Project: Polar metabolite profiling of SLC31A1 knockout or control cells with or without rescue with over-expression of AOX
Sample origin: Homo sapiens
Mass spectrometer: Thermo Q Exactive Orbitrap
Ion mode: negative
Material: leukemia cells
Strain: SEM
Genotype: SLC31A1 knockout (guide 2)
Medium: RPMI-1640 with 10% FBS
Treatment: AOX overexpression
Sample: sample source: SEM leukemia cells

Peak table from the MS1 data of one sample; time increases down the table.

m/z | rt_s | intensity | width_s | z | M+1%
289.029 | 420 | 1.0e6 | 20 | - | -
334.023 | 420 | 3.7e5 | 16 | - | -
193.024 | 420 | 3.6e5 | 18 | - | -
169.014 | 420 | 3.3e5 | 39 | - | -
315.036 | 420 | 2.6e5 | 24 | - | -
203.056 | 420 | 1.7e5 | 19 | - | -
365.011 | 420 | 1.7e5 | 7 | - | -
557.021 | 420 | 1.5e5 | 16 | - | -
493.064 | 420 | 1.4e5 | 12 | - | -
114.020 | 420 | 1.4e5 | 48 | - | -
352.016 | 420 | 1.3e5 | 52 | - | -
230.067 | 420 | 1.1e5 | 7 | - | -
302.052 | 420 | 1.0e5 | 21 | - | -
197.978 | 420 | 8.7e4 | 6 | - | -
77.013 | 420 | 8.1e4 | 9 | - | -
334.991 | 420 | 7.2e4 | 12 | - | -
322.005 | 421 | 2.6e5 | 20 | - | -
192.023 | 422 | 1.5e6 | 25 | - | -
390.037 | 422 | 1.4e6 | 13 | - | -
380.987 | 422 | 1.3e6 | 51 | 1 | 17
265.057 | 422 | 1.2e6 | 24 | - | -
161.009 | 422 | 1.0e6 | 24 | - | -
305.052 | 422 | 6.9e5 | 48 | - | -
71.014 | 422 | 6.8e5 | 9 | - | -
231.051 | 422 | 6.1e5 | 39 | - | -
215.020 | 422 | 5.2e5 | 37 | - | -
116.035 | 422 | 2.6e5 | 40 | - | -
271.046 | 422 | 2.5e5 | 19 | - | -
365.015 | 422 | 2.5e5 | 10 | - | -
245.039 | 422 | 2.4e5 | 15 | - | -
389.091 | 422 | 2.0e5 | 7 | - | -
353.037 | 422 | 1.9e5 | 15 | - | -
203.020 | 422 | 1.9e5 | 15 | - | -
183.988 | 422 | 1.8e5 | 45 | - | -
405.069 | 422 | 1.8e5 | 24 | - | -
125.007 | 422 | 1.7e5 | 55 | - | -
495.063 | 422 | 1.5e5 | 15 | - | -
303.072 | 422 | 1.4e5 | 42 | - | -
423.059 | 422 | 1.4e5 | 21 | - | -
292.011 | 422 | 1.3e5 | 15 | - | -
124.040 | 422 | 1.3e5 | 34 | - | -
431.065 | 422 | 1.2e5 | 18 | - | -
345.064 | 422 | 1.1e5 | 9 | - | -
364.042 | 422 | 1.1e5 | 7 | - | -
125.002 | 422 | 1.0e5 | 12 | - | -
419.084 | 422 | 9.2e4 | 13 | - | -
124.004 | 422 | 8.8e4 | 13 | - | -
151.994 | 422 | 8.7e4 | 6 | - | -
477.069 | 422 | 8.3e4 | 13 | - | -
393.049 | 422 | 7.9e4 | 6 | - | -
349.059 | 422 | 7.6e4 | 4 | - | -
227.020 | 422 | 7.5e4 | 7 | - | -
275.041 | 423 | 7.8e5 | 28 | - | -
465.069 | 423 | 1.5e5 | 10 | - | -
417.069 | 423 | 2.6e5 | 19 | - | -
235.046 | 423 | 2.3e5 | 23 | - | -
317.052 | 423 | 2.2e5 | 28 | - | -
154.003 | 423 | 2.2e5 | 9 | - | -
199.171 | 423 | 2.0e5 | 51 | - | -
200.057 | 423 | 2.0e5 | 28 | - | -
199.025 | 423 | 1.9e5 | 42 | - | -
405.029 | 423 | 1.8e5 | 13 | - | -
197.031 | 423 | 1.8e5 | 16 | - | -
131.024 | 423 | 1.6e5 | 22 | - | -
382.983 | 423 | 1.6e5 | 15 | - | -
458.903 | 423 | 1.4e5 | 36 | - | -
535.111 | 423 | 1.1e5 | 21 | - | -
165.067 | 423 | 1.0e5 | 12 | - | -
125.995 | 423 | 9.2e4 | 6 | - | -
100.012 | 423 | 9.1e4 | 13 | - | -
140.035 | 423 | 8.8e4 | 10 | - | -
276.073 | 423 | 8.5e4 | 4 | - | -
371.063 | 423 | 8.1e4 | 33 | - | -
408.047 | 423 | 8.0e4 | 19 | - | -
360.027 | 423 | 7.4e4 | 9 | - | -
579.002 | 424 | 7.4e4 | 13 | - | -
120.070 | 425 | 6.7e5 | 15 | - | -
217.036 | 425 | 5.9e5 | 49 | - | -
241.021 | 425 | 4.4e5 | 15 | - | -
397.042 | 425 | 3.6e5 | 15 | 1 | 23
349.078 | 425 | 2.0e5 | 29 | - | -
123.015 | 425 | 1.4e5 | 9 | - | -
343.068 | 425 | 1.3e5 | 20 | 1 | 32
228.997 | 425 | 1.2e5 | 15 | - | -
230.011 | 426 | 9.4e5 | 20 | - | -
150.002 | 426 | 3.5e5 | 24 | - | -
159.030 | 426 | 3.0e5 | 27 | - | -
266.060 | 426 | 1.4e5 | 14 | - | -
251.078 | 426 | 1.2e5 | 39 | - | -
152.036 | 426 | 1.1e5 | 13 | - | -
109.029 | 426 | 8.3e4 | 10 | - | -
161.046 | 426 | 7.8e4 | 7 | - | -
261.085 | 427 | 9.1e4 | 24 | - | -
303.036 | 428 | 1.6e6 | 46 | - | -
122.025 | 428 | 4.5e5 | 48 | - | -
157.124 | 428 | 3.4e5 | 79 | - | -
143.035 | 428 | 2.4e5 | 43 | - | -
73.029 | 428 | 1.9e5 | 63 | - | -
144.030 | 428 | 1.6e5 | 55 | - | -
96.009 | 428 | 1.5e5 | 36 | - | -
112.004 | 428 | 1.2e5 | 12 | - | -
101.061 | 428 | 1.0e5 | 18 | - | -
563.108 | 428 | 9.4e4 | 24 | - | -
261.174 | 428 | 7.8e4 | 6 | - | -
201.004 | 428 | 7.6e4 | 12 | - | -
453.089 | 429 | 7.1e5 | 21 | - | -
151.061 | 429 | 5.3e5 | 15 | - | -
287.058 | 429 | 4.0e5 | 25 | - | -
369.003 | 429 | 2.3e5 | 54 | - | -
221.031 | 429 | 2.2e5 | 31 | - | -
166.015 | 429 | 1.9e5 | 58 | - | -
375.058 | 429 | 1.2e5 | 9 | - | -
394.992 | 429 | 1.1e5 | 9 | - | -
286.062 | 429 | 1.1e5 | 15 | - | -
475.070 | 429 | 1.1e5 | 19 | - | -
188.025 | 429 | 1.1e5 | 10 | - | -
191.029 | 429 | 1.1e5 | 7 | - | -
212.003 | 429 | 9.0e4 | 13 | - | -
423.079 | 429 | 7.6e4 | 13 | - | -
293.052 | 430 | 1.6e6 | 42 | 1 | 11
141.020 | 431 | 8.2e5 | 39 | - | -
189.022 | 431 | 4.8e5 | 13 | - | -
368.011 | 431 | 4.5e5 | 57 | - | -
460.078 | 431 | 4.4e5 | 22 | - | -
242.029 | 431 | 3.4e5 | 33 | - | -
187.098 | 431 | 2.4e5 | 18 | - | -
306.036 | 431 | 2.2e5 | 17 | - | -
225.041 | 431 | 1.6e5 | 18 | - | -
115.076 | 431 | 1.6e5 | 55 | - | -
237.125 | 431 | 1.5e5 | 51 | - | -
112.012 | 431 | 1.2e5 | 43 | - | -
447.076 | 431 | 9.0e4 | 4 | - | -
153.946 | 431 | 8.8e4 | 9 | - | -
182.046 | 431 | 8.8e4 | 7 | - | -
277.145 | 431 | 8.6e4 | 28 | - | -
276.073 | 431 | 8.5e4 | 33 | - | -
100.012 | 431 | 7.9e4 | 7 | - | -
264.070 | 431 | 7.4e4 | 15 | - | -
153.020 | 432 | 6.6e5 | 34 | - | -
187.025 | 432 | 5.8e5 | 52 | - | -
345.084 | 432 | 3.9e5 | 31 | 1 | 18
183.030 | 432 | 3.4e5 | 40 | - | -
220.035 | 432 | 2.6e5 | 12 | - | -
213.041 | 432 | 1.3e5 | 46 | - | -
211.025 | 432 | 1.2e5 | 15 | - | -
545.114 | 432 | 8.5e4 | 15 | 1 | 29
454.093 | 433 | 1.4e5 | 18 | - | -
471.100 | 433 | 1.0e5 | 28 | - | -
261.039 | 433 | 8.4e4 | 22 | - | -
201.041 | 434 | 1.1e6 | 52 | - | -
218.036 | 434 | 9.0e5 | 15 | - | -
243.051 | 434 | 8.6e5 | 42 | - | -
259.046 | 434 | 8.3e5 | 44 | - | -
351.012 | 434 | 7.5e5 | 64 | - | -
172.033 | 434 | 5.5e5 | 30 | - | -
182.995 | 434 | 3.2e5 | 57 | - | -
469.084 | 434 | 2.9e5 | 21 | - | -
261.076 | 434 | 2.2e5 | 10 | - | -
260.054 | 434 | 1.7e5 | 12 | - | -
216.015 | 434 | 1.4e5 | 54 | - | -
279.036 | 434 | 1.4e5 | 17 | - | -
160.025 | 434 | 1.3e5 | 45 | - | -
154.996 | 434 | 1.1e5 | 12 | - | -
185.046 | 434 | 8.7e4 | 16 | - | -
170.010 | 434 | 7.9e4 | 10 | - | -
87.009 | 435 | 9.3e5 | 31 | - | -
127.004 | 435 | 9.3e5 | 30 | - | -
531.117 | 435 | 6.1e5 | 22 | 1 | 24
263.066 | 435 | 6.0e5 | 23 | - | -
233.048 | 435 | 4.3e5 | 21 | - | -
170.994 | 435 | 4.2e5 | 28 | - | -
304.037 | 435 | 4.1e5 | 24 | - | -
297.047 | 435 | 3.5e5 | 15 | - | -
374.079 | 435 | 2.9e5 | 22 | - | -
107.024 | 435 | 2.7e5 | 21 | - | -
214.036 | 435 | 2.2e5 | 21 | - | -
283.265 | 435 | 2.1e5 | 62 | - | -
376.078 | 435 | 2.0e5 | 16 | - | -
530.121 | 435 | 1.6e5 | 21 | - | -
129.056 | 435 | 1.5e5 | 51 | - | -
127.040 | 435 | 1.5e5 | 46 | - | -
241.036 | 435 | 1.3e5 | 30 | - | -
155.035 | 435 | 1.2e5 | 54 | - | -
105.048 | 435 | 1.2e5 | 6 | - | -
156.996 | 435 | 1.1e5 | 7 | - | -
97.029 | 435 | 1.1e5 | 9 | - | -
253.003 | 435 | 9.9e4 | 6 | - | -
157.051 | 435 | 9.5e4 | 21 | - | -
169.008 | 435 | 8.5e4 | 18 | - | -
347.026 | 435 | 8.4e4 | 27 | - | -
573.092 | 435 | 7.5e4 | 33 | - | -
173.034 | 435 | 7.3e4 | 6 | - | -
180.067 | 437 | 1.1e6 | 15 | - | -
113.024 | 437 | 5.6e5 | 51 | - | -
121.041 | 437 | 9.5e4 | 18 | - | -
185.082 | 437 | 7.7e4 | 10 | - | -
190.094 | 438 | 1.5e6 | 16 | - | -
164.989 | 438 | 5.7e5 | 45 | - | -
406.044 | 438 | 2.0e5 | 29 | - | -
256.237 | 438 | 1.2e5 | 57 | - | -
189.091 | 438 | 1.1e5 | 7 | - | -
142.051 | 438 | 1.0e5 | 34 | - | -
170.046 | 438 | 8.2e4 | 16 | - | -
375.075 | 439 | 1.1e6 | 21 | - | -
425.058 | 439 | 2.0e5 | 18 | - | -
449.057 | 439 | 1.0e5 | 15 | 1 | 14
468.101 | 439 | 7.5e4 | 26 | - | -
257.031 | 440 | 1.4e6 | 21 | - | -
206.031 | 440 | 1.3e6 | 31 | - | -
487.095 | 440 | 3.2e5 | 27 | - | -
193.036 | 440 | 3.2e5 | 46 | - | -
476.086 | 440 | 3.1e5 | 24 | - | -
393.068 | 440 | 1.6e5 | 28 | 1 | 11
181.070 | 440 | 1.4e5 | 13 | - | -
398.059 | 440 | 1.2e5 | 25 | - | -
475.089 | 440 | 1.1e5 | 15 | - | -
301.069 | 440 | 9.9e4 | 13 | - | -
232.052 | 440 | 9.7e4 | 25 | - | -
202.044 | 440 | 9.1e4 | 12 | - | -
225.004 | 440 | 8.8e4 | 9 | - | -
153.947 | 440 | 8.5e4 | 15 | - | -
503.087 | 440 | 8.0e4 | 16 | - | -
251.041 | 441 | 8.4e4 | 24 | - | -
71.014 | 441 | 4.7e5 | 9 | - | -
143.108 | 441 | 2.8e5 | 75 | - | -
154.003 | 441 | 1.8e5 | 17 | - | -
157.087 | 441 | 1.2e5 | 45 | - | -
140.035 | 441 | 1.2e5 | 33 | - | -
131.017 | 441 | 1.1e5 | 9 | - | -
244.055 | 441 | 9.7e4 | 36 | - | -
784.156 | 441 | 9.7e4 | 10 | - | -
207.034 | 441 | 9.3e4 | 15 | - | -
139.998 | 441 | 9.2e4 | 7 | - | -
151.994 | 441 | 9.1e4 | 35 | - | -
112.040 | 441 | 8.8e4 | 7 | - | -
477.089 | 441 | 7.5e4 | 9 | - | -
256.023 | 441 | 7.3e4 | 9 | - | -
586.994 | 442 | 4.8e5 | 4 | - | -
588.993 | 442 | 7.5e4 | 6 | - | -
128.035 | 443 | 1.4e6 | 27 | - | -
229.987 | 443 | 1.3e6 | 3 | - | -
308.981 | 443 | 5.7e5 | 3 | 1 | 10
276.988 | 443 | 4.0e5 | 3 | 1 | 17
275.014 | 443 | 3.3e5 | 5 | - | -
362.994 | 443 | 3.0e5 | 4 | - | -
275.980 | 443 | 2.7e5 | 3 | - | -
260.993 | 443 | 2.7e5 | 3 | 1 | 12
394.992 | 443 | 2.5e5 | 8 | - | -
303.975 | 443 | 2.2e5 | 3 | - | -
273.977 | 443 | 2.1e5 | 3 | - | -
105.023 | 443 | 1.9e5 | 14 | - | -
228.013 | 443 | 1.8e5 | 4 | - | -
171.103 | 443 | 1.7e5 | 57 | - | -
227.202 | 443 | 1.5e5 | 8 | - | -
129.092 | 443 | 1.2e5 | 36 | - | -
135.986 | 443 | 1.2e5 | 6 | - | -
261.981 | 443 | 1.2e5 | 4 | - | -
84.009 | 443 | 1.2e5 | 6 | - | -
135.945 | 443 | 1.0e5 | 25 | - | -
275.002 | 443 | 9.1e4 | 16 | - | -
321.986 | 443 | 8.9e4 | 3 | - | -
167.035 | 443 | 8.4e4 | 8 | - | -
274.057 | 443 | 8.2e4 | 20 | - | -
410.058 | 443 | 7.7e4 | 9 | - | -
245.015 | 443 | 7.6e4 | 3 | - | -
149.046 | 444 | 6.9e5 | 22 | - | -
320.044 | 444 | 2.0e5 | 22 | - | -
323.044 | 444 | 1.8e5 | 18 | - | -
166.055 | 444 | 1.7e5 | 45 | - | -
148.033 | 444 | 1.4e5 | 51 | - | -
185.987 | 444 | 9.9e4 | 34 | - | -
185.082 | 444 | 9.8e4 | 8 | - | -
100.988 | 444 | 9.1e4 | 11 | - | -
172.958 | 444 | 7.8e4 | 8 | - | -
143.072 | 446 | 1.3e5 | 51 | - | -
251.998 | 446 | 9.2e4 | 17 | - | -
170.010 | 446 | 7.6e4 | 8 | - | -
593.119 | 447 | 1.5e5 | 18 | - | -
474.087 | 447 | 1.4e5 | 21 | - | -
479.085 | 447 | 2.7e5 | 31 | - | -
125.024 | 447 | 2.5e5 | 51 | - | -
325.998 | 447 | 1.6e5 | 21 | - | -
575.109 | 447 | 1.5e5 | 21 | 1 | 46
523.075 | 447 | 1.2e5 | 21 | - | -
168.013 | 447 | 1.0e5 | 26 | - | -
162.041 | 449 | 8.8e5 | 35 | - | -
183.000 | 449 | 4.5e5 | 42 | - | -
324.066 | 449 | 4.4e5 | 24 | 1 | 24
366.997 | 449 | 1.9e5 | 21 | - | -
100.040 | 449 | 1.8e5 | 43 | - | -
199.991 | 449 | 1.6e5 | 46 | - | -
198.986 | 449 | 1.3e5 | 35 | - | -
404.044 | 449 | 1.0e5 | 14 | - | -
212.003 | 449 | 9.1e4 | 17 | - | -
294.083 | 449 | 7.9e4 | 12 | - | -
224.003 | 449 | 7.8e4 | 15 | - | -
515.089 | 449 | 7.6e4 | 24 | - | -
125.002 | 449 | 7.2e4 | 6 | - | -
74.025 | 450 | 2.5e5 | 63 | - | -
93.035 | 450 | 1.8e5 | 39 | - | -
130.051 | 450 | 1.7e5 | 43 | - | -
270.946 | 450 | 1.1e5 | 9 | - | -
475.092 | 450 | 1.1e5 | 20 | - | -
272.944 | 450 | 9.2e4 | 11 | - | -
136.994 | 450 | 8.0e4 | 11 | - | -
403.061 | 451 | 3.4e5 | 14 | 1 | 19
382.064 | 451 | 3.0e5 | 18 | - | -
401.057 | 451 | 2.1e5 | 42 | - | -
364.054 | 452 | 1.7e5 | 15 | - | -
301.057 | 452 | 1.4e5 | 23 | - | -
571.077 | 452 | 1.3e5 | 11 | - | -
135.986 | 452 | 1.2e5 | 9 | - | -
205.036 | 452 | 9.6e4 | 14 | - | -
123.015 | 452 | 8.1e4 | 12 | - | -
129.031 | 452 | 7.3e4 | 8 | - | -
138.986 | 453 | 1.3e6 | 6 | - | -
123.999 | 453 | 1.1e6 | 8 | - | -
229.987 | 453 | 9.9e5 | 3 | 1 | 9
350.976 | 453 | 6.3e5 | 3 | - | -
189.052 | 453 | 2.3e5 | 30 | - | -
110.025 | 453 | 2.3e5 | 61 | - | -
375.058 | 453 | 2.0e5 | 17 | - | -
275.980 | 453 | 1.5e5 | 5 | - | -
96.977 | 453 | 1.4e5 | 39 | - | -
151.997 | 453 | 1.4e5 | 18 | - | -
118.015 | 453 | 1.4e5 | 36 | - | -
303.975 | 453 | 1.3e5 | 5 | - | -
157.014 | 453 | 1.2e5 | 40 | - | -
279.073 | 453 | 9.9e4 | 48 | - | -
505.065 | 453 | 9.7e4 | 23 | - | -
109.029 | 453 | 9.3e4 | 12 | - | -
211.025 | 453 | 9.1e4 | 11 | - | -
192.052 | 453 | 8.9e4 | 8 | - | -
169.008 | 453 | 8.2e4 | 14 | - | -
405.048 | 453 | 7.7e4 | 23 | - | -
229.036 | 455 | 2.9e5 | 24 | - | -
95.980 | 455 | 2.1e5 | 41 | - | -
381.079 | 455 | 1.7e5 | 18 | - | -
381.031 | 455 | 1.2e5 | 21 | - | -
201.982 | 455 | 1.1e5 | 17 | - | -
379.069 | 455 | 9.9e4 | 15 | - | -
170.046 | 455 | 9.7e4 | 18 | - | -
293.176 | 455 | 9.4e4 | 49 | - | -
304.049 | 455 | 9.1e4 | 18 | - | -
388.089 | 455 | 8.4e4 | 14 | - | -
505.103 | 455 | 8.0e4 | 11 | - | -
432.084 | 456 | 3.9e5 | 12 | - | -
477.070 | 456 | 3.8e5 | 12 | 1 | 23
331.049 | 456 | 2.0e5 | 31 | - | -
351.075 | 456 | 1.5e5 | 11 | - | -
378.049 | 456 | 4.2e5 | 11 | - | -
419.085 | 456 | 3.6e5 | 20 | - | -
91.022 | 456 | 3.5e5 | 46 | - | -
127.999 | 456 | 3.4e5 | 55 | - | -
219.176 | 456 | 2.5e5 | 49 | - | -
390.049 | 456 | 2.2e5 | 12 | - | -
495.080 | 456 | 2.2e5 | 12 | - | -
377.053 | 456 | 2.1e5 | 11 | - | -
437.074 | 456 | 1.8e5 | 9 | - | -
361.058 | 456 | 1.6e5 | 12 | - | -
262.057 | 456 | 1.3e5 | 15 | - | -
390.077 | 456 | 1.2e5 | 20 | - | -
197.996 | 456 | 1.2e5 | 8 | - | -
349.059 | 456 | 1.2e5 | 26 | - | -
297.883 | 456 | 1.2e5 | 6 | - | -
345.028 | 456 | 1.2e5 | 12 | - | -
421.080 | 456 | 1.2e5 | 9 | - | -
475.055 | 456 | 1.1e5 | 8 | - | -
100.988 | 456 | 1.1e5 | 6 | - | -
485.078 | 456 | 1.0e5 | 17 | - | -
389.053 | 456 | 8.0e4 | 8 | - | -
359.043 | 456 | 7.5e4 | 11 | - | -
295.885 | 457 | 1.1e5 | 8 | - | -
272.089 | 457 | 8.3e4 | 11 | - | -
191.039 | 458 | 7.3e5 | 26 | - | -
165.020 | 458 | 3.7e5 | 48 | - | -
76.970 | 458 | 3.6e5 | 39 | - | -
263.041 | 458 | 3.0e5 | 27 | - | -
160.992 | 458 | 1.7e5 | 15 | - | -
445.100 | 458 | 1.6e5 | 20 | 1 | 16
382.052 | 458 | 1.2e5 | 10 | - | -
332.071 | 458 | 1.1e5 | 21 | - | -
305.069 | 458 | 9.9e4 | 9 | - | -
321.065 | 458 | 9.2e4 | 11 | - | -
391.069 | 458 | 7.7e4 | 7 | - | -
87.009 | 459 | 1.1e6 | 26 | - | -
381.049 | 459 | 7.7e5 | 14 | - | -
276.041 | 459 | 6.6e5 | 15 | - | -
362.042 | 459 | 6.4e5 | 12 | - | -
191.056 | 459 | 5.6e5 | 11 | - | -
363.075 | 459 | 5.6e5 | 9 | 1 | 12
362.055 | 459 | 5.2e5 | 9 | - | -
71.014 | 459 | 4.7e5 | 17 | - | -
106.996 | 459 | 4.3e5 | 76 | - | -
380.053 | 459 | 2.5e5 | 11 | - | -
395.064 | 459 | 1.9e5 | 11 | - | -
449.075 | 459 | 1.8e5 | 12 | - | -
362.079 | 459 | 1.6e5 | 8 | - | -
192.040 | 459 | 1.6e5 | 18 | - | -
465.070 | 459 | 1.5e5 | 13 | - | -
